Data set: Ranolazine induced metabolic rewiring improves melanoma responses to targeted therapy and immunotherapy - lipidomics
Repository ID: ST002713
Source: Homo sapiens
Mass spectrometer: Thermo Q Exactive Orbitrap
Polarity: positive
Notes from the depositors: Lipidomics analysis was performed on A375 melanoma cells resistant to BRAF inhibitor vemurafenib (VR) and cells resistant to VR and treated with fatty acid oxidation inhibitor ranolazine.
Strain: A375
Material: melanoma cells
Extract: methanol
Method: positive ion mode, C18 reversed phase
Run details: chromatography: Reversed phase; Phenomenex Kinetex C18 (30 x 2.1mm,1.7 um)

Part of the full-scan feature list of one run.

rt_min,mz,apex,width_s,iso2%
2.48,563.5032,2.4e5,6,-
2.48,726.5056,1.8e5,13,-
2.48,589.5194,1.8e5,5,-
2.48,147.1574,7.7e4,65,-
2.48,402.2855,4.0e4,9,-
2.50,784.5117,2.5e5,4,-
2.50,824.5436,1.9e5,5,-
2.50,722.5337,1.7e5,6,-
2.50,139.0948,5.2e4,37,-
2.53,690.5061,2.0e5,5,-
2.53,776.2314,1.8e5,5,-
2.53,777.2335,1.5e5,5,-
2.53,817.2584,1.5e5,6,-
2.53,737.5599,9.7e4,9,-
2.53,858.5250,9.5e4,8,-
2.55,663.3658,2.3e5,8,-
2.55,771.5139,2.2e5,5,-
2.55,647.3919,1.7e5,6,-
2.55,802.5362,1.5e5,5,-
2.55,413.3260,1.2e5,5,-
2.55,520.3713,1.0e5,8,-
2.55,623.5724,9.9e4,13,-
2.55,533.3444,9.3e4,49,-
2.55,239.1490,7.9e4,14,-
2.55,515.3337,7.1e4,44,-
2.55,551.3550,7.0e4,47,-
2.55,271.1541,6.6e4,49,-
2.55,477.3179,6.6e4,48,-
2.55,589.3704,6.4e4,46,-
2.55,521.3448,6.3e4,48,-
2.55,607.3810,5.7e4,46,-
2.55,223.1695,5.6e4,36,-
2.57,913.5790,2.8e5,6,-
2.57,786.5738,1.5e5,11,-
2.57,433.3313,1.1e5,8,-
2.57,591.3508,7.2e4,47,-
2.57,503.3334,6.6e4,50,-
2.57,159.1170,5.6e4,56,-
2.57,515.2988,5.3e4,15,-
2.59,591.5345,3.0e5,5,-
2.59,461.2865,1.4e5,52,-
2.59,417.2597,1.3e5,44,-
2.59,821.6355,1.2e5,8,-
2.59,860.5392,1.2e5,6,-
2.59,477.2816,1.1e5,48,-
2.59,517.3137,9.9e4,49,-
2.59,575.3559,7.2e4,47,-
2.59,892.5896,6.9e4,11,-
2.59,432.2595,4.6e4,15,-
2.61,812.5899,2.8e5,13,-
2.61,774.5666,1.5e5,11,-
2.61,519.3279,9.4e4,52,-
2.61,662.5109,8.4e4,9,-
2.61,405.2597,7.9e4,65,-
2.61,429.2602,7.0e4,28,-
2.61,366.3732,6.9e4,6,-
2.61,373.2337,6.1e4,68,-
2.61,605.3656,5.6e4,15,-
2.61,573.3395,5.4e4,18,-
2.63,505.4003,2.5e5,8,-
2.63,847.6537,2.3e5,9,-
2.63,865.5792,1.7e5,6,-
2.63,239.1282,7.9e4,82,-
2.65,813.5460,2.3e5,14,-
2.65,824.5811,1.9e5,6,-
2.65,897.6699,1.7e5,9,-
2.65,915.5949,1.5e5,9,-
2.65,688.5271,1.1e5,11,-
2.65,707.4561,9.4e4,9,-
2.65,800.5844,7.2e4,6,-
2.65,796.5549,6.9e4,10,-
2.65,688.4932,6.9e4,9,-
2.67,873.6680,2.8e5,6,-
2.67,887.6842,1.8e5,9,-
2.67,862.6702,1.3e5,10,-
2.67,307.1903,6.7e4,10,-
2.69,1436.0606,1.8e5,5,-
2.69,1486.0779,1.3e5,9,-
2.69,225.1487,7.1e4,61,-
2.72,736.5617,3.1e5,5,-
2.72,923.6852,2.8e5,6,-
2.72,852.6201,2.7e5,5,-
2.72,679.4492,2.3e5,5,-
2.72,714.5064,2.2e5,8,-
2.72,445.1199,2.0e5,5,-
2.72,937.6988,1.7e5,8,-
2.72,1437.1284,1.4e5,8,-
2.72,649.3997,1.3e5,13,-
2.72,836.6556,1.1e5,6,-
2.72,311.1855,9.4e4,58,-
2.72,157.0861,8.5e4,70,-
2.72,696.4751,6.0e4,6,-
2.74,899.6836,2.8e5,6,-
2.74,719.5991,2.4e5,9,-
2.74,1461.1390,2.1e5,9,-
2.74,752.5625,1.8e5,8,-
2.74,913.6999,1.6e5,6,-
2.74,1496.0889,1.1e5,6,-
2.74,833.6726,9.4e4,5,-
2.74,237.1852,8.1e4,100,-
2.74,253.1801,7.4e4,57,-
2.76,796.5264,2.5e5,5,-
2.76,825.6290,1.3e5,5,-
2.76,779.5765,1.1e5,5,-
2.78,884.6139,3.1e5,6,-
2.78,915.7158,2.8e5,4,-
2.78,1450.1202,2.4e5,5,-
2.78,754.5731,2.2e5,6,-
2.78,854.6336,1.6e5,5,-
2.80,1455.1142,9.0e4,8,-
2.80,610.5774,8.6e4,6,-
2.82,826.6428,1.8e5,7,-
2.82,1463.1487,1.7e5,6,-
2.82,183.6399,1.6e5,4,-
2.82,625.5188,1.3e5,7,-
2.82,213.1488,8.8e4,119,-
2.82,198.1491,8.6e4,85,-
2.84,799.5438,2.2e5,11,-
2.84,1483.0883,2.1e5,7,-
2.84,190.3945,2.0e5,9,-
2.84,185.0767,1.3e5,16,-
2.84,220.6736,1.2e5,7,-
2.84,1458.0859,1.2e5,9,-
2.86,853.6591,2.5e5,14,-
2.86,886.6266,1.6e5,7,-
2.86,783.6369,1.5e5,6,-
2.88,848.6208,2.5e5,11,-
2.88,196.6476,2.3e5,9,-
2.88,399.3468,1.8e5,19,-
2.88,745.6230,1.4e5,7,-
2.88,420.3318,1.1e5,15,-
2.90,1488.1039,3.0e5,9,-
2.90,803.6492,2.6e5,7,-
2.90,879.6759,1.0e5,9,-
2.92,863.7183,3.1e5,11,-
2.92,888.6483,2.7e5,7,-
2.92,828.6594,2.5e5,9,-
2.92,809.6227,2.3e5,9,-
2.92,877.7358,1.1e5,9,-
2.92,139.1118,8.2e4,66,-
2.92,392.2281,7.9e4,66,-
2.94,364.2609,2.7e5,11,-
2.94,1489.1357,2.5e5,5,-
2.94,1465.1396,2.3e5,10,-
2.94,190.6472,1.6e5,10,-
2.94,561.5241,1.4e5,7,-
2.94,385.2734,1.0e5,9,-
2.96,800.5551,2.8e5,15,-
2.96,919.7471,2.4e5,9,-
2.96,896.6794,2.0e5,12,-
2.96,390.2766,1.9e5,11,-
2.96,540.5351,1.8e5,11,-
2.98,1498.1156,2.8e5,7,-
2.98,387.2891,2.2e5,12,-
2.98,878.6674,1.8e5,11,-
2.98,789.5606,1.6e5,11,-
2.98,855.6783,1.5e5,7,-
3.00,558.5092,3.0e5,5,-
3.00,834.6636,3.0e5,11,-
3.00,608.5259,2.1e5,9,-
3.00,880.6861,2.0e5,9,-
3.03,860.6848,2.9e5,6,-
3.03,625.5391,2.8e5,5,-
3.03,658.5403,2.3e5,11,-
3.03,566.5507,2.2e5,9,-
3.03,1122.7856,2.1e5,7,-
3.03,285.2424,1.9e5,14,-
3.03,548.5407,1.2e5,6,-
3.05,634.5402,3.1e5,9,-
3.05,854.6693,3.0e5,12,-
3.05,550.6291,2.6e5,5,-
3.05,831.6784,2.5e5,9,-
3.05,311.2581,2.3e5,15,-
3.05,684.5570,1.7e5,5,-
3.05,882.7013,1.4e5,9,-
3.05,946.7216,1.4e5,16,-
3.05,389.3051,9.8e4,16,-
3.07,684.2039,3.0e5,5,-
3.07,223.0964,9.5e4,10,-
3.09,652.6727,2.8e5,8,-
3.09,916.6789,1.2e5,6,-
3.11,851.6388,2.3e5,25,-
3.11,624.2363,2.0e5,9,-
3.11,475.3016,9.5e4,15,-
3.13,617.5121,2.9e5,5,-
3.13,918.6941,2.6e5,6,-
3.15,600.5565,3.0e5,5,-
3.15,876.6855,2.9e5,8,-
3.15,646.5778,2.8e5,8,-
3.15,644.5620,2.2e5,6,-
3.15,361.2737,2.0e5,22,-
3.15,337.2738,1.5e5,16,-
3.15,643.5283,1.4e5,8,-
3.19,634.6142,3.1e5,6,-
3.19,920.7102,2.8e5,8,-
3.19,1416.9921,2.8e5,6,-
3.19,1425.9791,2.1e5,5,-
3.19,698.2557,1.1e5,9,-
3.21,537.5233,2.2e5,4,-
3.21,587.5052,2.1e5,5,-
